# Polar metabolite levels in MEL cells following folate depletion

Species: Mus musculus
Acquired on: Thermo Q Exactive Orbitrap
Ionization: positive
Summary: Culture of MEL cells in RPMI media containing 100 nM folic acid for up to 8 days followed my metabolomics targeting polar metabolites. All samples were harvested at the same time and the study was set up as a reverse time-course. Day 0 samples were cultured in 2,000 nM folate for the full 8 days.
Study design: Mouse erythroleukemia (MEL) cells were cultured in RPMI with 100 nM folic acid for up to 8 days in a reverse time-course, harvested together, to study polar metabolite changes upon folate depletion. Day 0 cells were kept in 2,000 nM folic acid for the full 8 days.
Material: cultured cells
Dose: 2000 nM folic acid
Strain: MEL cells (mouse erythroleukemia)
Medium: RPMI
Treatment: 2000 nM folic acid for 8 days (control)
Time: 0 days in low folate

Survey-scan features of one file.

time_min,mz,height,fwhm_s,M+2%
18.81,128.948,6.1e5,7,-
18.81,144.927,2.8e5,20,-
18.81,128.943,8.6e4,6,-
18.81,184.920,7.1e4,12,-
18.81,440.828,6.1e4,10,-
18.84,202.921,4.8e5,19,-
18.84,180.964,3.0e5,16,-
18.84,234.929,2.4e5,7,-
18.84,162.953,2.1e5,17,-
18.84,206.943,2.0e5,14,-
18.84,136.950,1.2e5,102,-
18.84,128.904,1.2e5,9,-
18.84,188.176,1.1e5,18,-
18.84,378.905,1.0e5,13,-
18.84,102.055,8.5e4,158,-
18.84,256.058,8.4e4,5,-
18.84,166.975,8.0e4,7,-
18.86,286.928,1.7e5,22,-
18.86,129.002,1.7e5,6,-
18.86,125.071,1.4e5,278,-
18.86,250.891,1.1e5,12,-
18.86,228.232,1.1e5,28,-
18.86,235.012,5.8e4,6,-
18.88,268.893,4.0e5,16,-
18.88,290.884,1.0e5,10,-
18.88,434.857,1.0e5,2,-
18.88,536.165,6.1e4,9,-
18.91,128.946,4.4e5,7,-
18.91,467.356,1.2e5,4,-
18.91,487.366,7.5e4,6,-
18.91,498.830,7.4e4,7,-
18.91,360.923,7.1e4,5,-
18.91,296.051,6.2e4,4,-
18.93,312.907,2.6e5,17,-
18.93,418.871,1.4e5,13,-
18.93,528.834,1.1e5,3,-
18.93,261.130,1.1e5,11,-
18.93,72.757,9.7e4,6,-
18.93,70.315,9.7e4,6,-
18.93,319.894,8.9e4,4,-
18.93,394.365,8.9e4,6,-
18.93,292.907,8.3e4,6,-
18.93,272.915,6.3e4,4,-
18.93,254.932,6.3e4,6,-
18.93,292.920,5.8e4,7,-
18.95,234.928,4.3e5,7,-
18.95,540.348,2.4e5,3,-
18.95,887.265,2.2e5,6,-
18.95,812.804,1.6e5,6,-
18.95,217.104,1.3e5,7,-
18.95,140.068,1.1e5,10,-
18.95,485.899,7.6e4,3,-
18.95,292.141,7.5e4,4,-
18.95,316.188,7.2e4,3,-
18.95,414.374,6.6e4,4,-
18.98,234.929,6.2e5,7,-
18.98,128.914,4.9e5,17,-
18.98,475.873,3.9e5,3,-
18.98,129.138,3.1e5,127,-
18.98,678.780,3.1e5,6,-
18.98,510.850,3.0e5,19,-
18.98,647.782,2.0e5,6,-
18.98,444.850,1.9e5,20,-
18.98,976.664,1.8e5,6,-
18.98,560.356,1.7e5,7,-
18.98,300.644,1.1e5,7,-
18.98,275.029,1.0e5,7,-
18.98,436.857,8.9e4,3,-
19.00,128.943,2.3e5,20,-
19.00,827.741,1.7e5,7,-
19.00,699.768,1.6e5,6,-
19.00,531.814,1.1e5,3,-
19.02,234.077,6.3e5,45,-
19.02,835.756,5.6e5,26,-
19.02,918.268,4.4e5,9,-
19.02,444.873,3.6e5,26,-
19.02,506.872,3.3e5,13,-
19.02,801.312,3.3e5,26,-
19.02,340.864,3.3e5,26,-
19.02,885.795,2.7e5,27,-
19.02,866.721,2.1e5,9,-
19.02,84.964,2.0e5,10,-
19.02,520.338,1.9e5,7,-
19.02,274.890,1.6e5,9,-
19.02,537.874,1.6e5,10,-
19.02,292.876,1.4e5,17,-
19.02,433.882,8.7e4,6,-
19.05,320.904,6.5e5,28,-
19.05,128.992,5.9e5,14,-
19.05,926.783,4.6e5,18,-
19.05,747.829,4.5e5,18,-
19.05,340.860,3.6e5,30,-
19.05,549.868,3.4e5,10,-
19.05,759.821,3.4e5,6,-
19.05,91.743,3.4e5,9,-
19.05,602.848,2.9e5,13,-
19.05,862.810,2.8e5,16,-
19.05,234.902,2.6e5,13,-
19.05,635.320,2.6e5,18,-
19.05,678.813,2.6e5,9,-
19.05,700.795,2.4e5,23,-
19.05,380.849,2.3e5,17,-
19.05,604.320,2.2e5,7,-
19.05,467.857,2.0e5,4,-
19.05,359.921,1.9e5,6,-
19.05,540.849,1.5e5,13,-
19.05,718.831,1.5e5,7,-
19.05,263.146,1.4e5,6,-
19.05,526.830,1.3e5,13,-
19.05,359.896,1.2e5,20,-
19.05,352.900,1.1e5,4,-
19.05,100.751,1.1e5,10,-
19.05,332.868,9.3e4,9,-
19.05,316.188,8.0e4,7,-
19.05,425.867,8.4e5,27,-
19.07,527.886,7.2e5,25,-
19.07,465.886,5.2e5,24,-
19.07,297.921,5.2e5,35,-
19.07,655.330,5.0e5,21,-
19.07,426.868,4.5e5,28,-
19.07,554.814,3.8e5,30,-
19.07,317.915,3.6e5,20,-
19.07,274.897,3.6e5,10,-
19.07,781.803,3.3e5,17,-
19.07,129.002,3.3e5,18,-
19.07,633.347,3.2e5,10,-
19.07,876.274,3.1e5,9,-
19.07,784.746,3.1e5,6,-
19.07,572.850,2.9e5,27,-
19.07,234.933,2.8e5,9,-
19.07,646.312,2.3e5,14,-
19.07,77.643,1.5e5,9,-
19.07,70.315,1.5e5,10,-
19.07,425.365,1.4e5,21,-
19.07,91.420,1.3e5,7,-
19.07,414.269,1.3e5,13,-
19.07,360.922,1.2e5,6,-
19.07,463.898,1.0e5,4,-
19.07,341.048,7.5e4,6,-
19.07,275.062,7.3e4,16,-
19.08,393.863,7.0e5,27,-
19.08,517.864,6.5e5,18,-
19.08,360.877,3.7e5,10,-
19.08,371.881,2.3e5,8,-
19.10,954.684,7.6e5,23,-
19.10,663.847,7.2e5,14,-
19.10,910.722,7.1e5,23,-
19.10,488.839,7.1e5,23,-
19.10,939.748,7.1e5,17,-
19.10,455.864,7.0e5,14,-
19.10,870.702,6.7e5,18,-
19.10,686.330,6.6e5,16,-
19.10,932.703,6.6e5,24,-
19.10,877.746,5.9e5,18,-
19.10,792.293,5.8e5,9,-
19.10,413.873,5.2e5,28,-
19.10,815.747,5.2e5,18,-
19.10,739.311,4.9e5,17,-
19.10,970.745,4.6e5,16,-
19.10,812.303,4.6e5,20,-
19.10,274.925,4.4e5,24,-
19.10,761.293,4.3e5,8,-
19.10,624.329,4.2e5,18,-
19.10,404.886,4.1e5,32,-
19.10,582.339,3.8e5,24,-
19.10,340.903,3.6e5,17,-
19.10,773.754,3.5e5,11,-
19.10,250.948,3.5e5,12,-
19.10,274.922,3.3e5,13,-
19.10,464.855,3.2e5,20,-
19.10,447.347,3.1e5,12,-
19.10,593.329,3.0e5,21,-
19.10,943.690,2.7e5,10,-
19.10,529.357,2.4e5,11,-
19.10,340.899,1.9e5,10,-
19.10,75.200,1.9e5,11,-
19.10,340.854,1.8e5,6,-
19.10,82.089,1.7e5,16,-
19.10,70.315,1.6e5,11,-
19.10,82.088,1.4e5,20,-
19.10,531.329,1.4e5,13,-
19.10,394.365,1.3e5,6,-
19.10,316.906,1.1e5,7,-
19.10,421.871,8.5e4,4,-
19.12,487.842,8.6e5,26,-
19.12,848.719,8.3e5,21,-
19.12,625.801,7.7e5,18,-
19.12,403.885,7.6e5,29,-
19.12,990.758,7.5e5,23,-
19.12,382.879,6.5e5,26,-
19.12,593.831,6.0e5,28,-
19.12,678.769,6.0e5,16,-
19.12,572.820,5.7e5,11,-
19.12,823.796,5.6e5,20,-
19.12,705.837,5.3e5,24,-
19.12,908.745,5.2e5,16,-
19.12,781.302,4.8e5,27,-
19.12,708.311,4.7e5,16,-
19.12,697.321,4.6e5,23,-
19.12,837.727,4.4e5,26,-
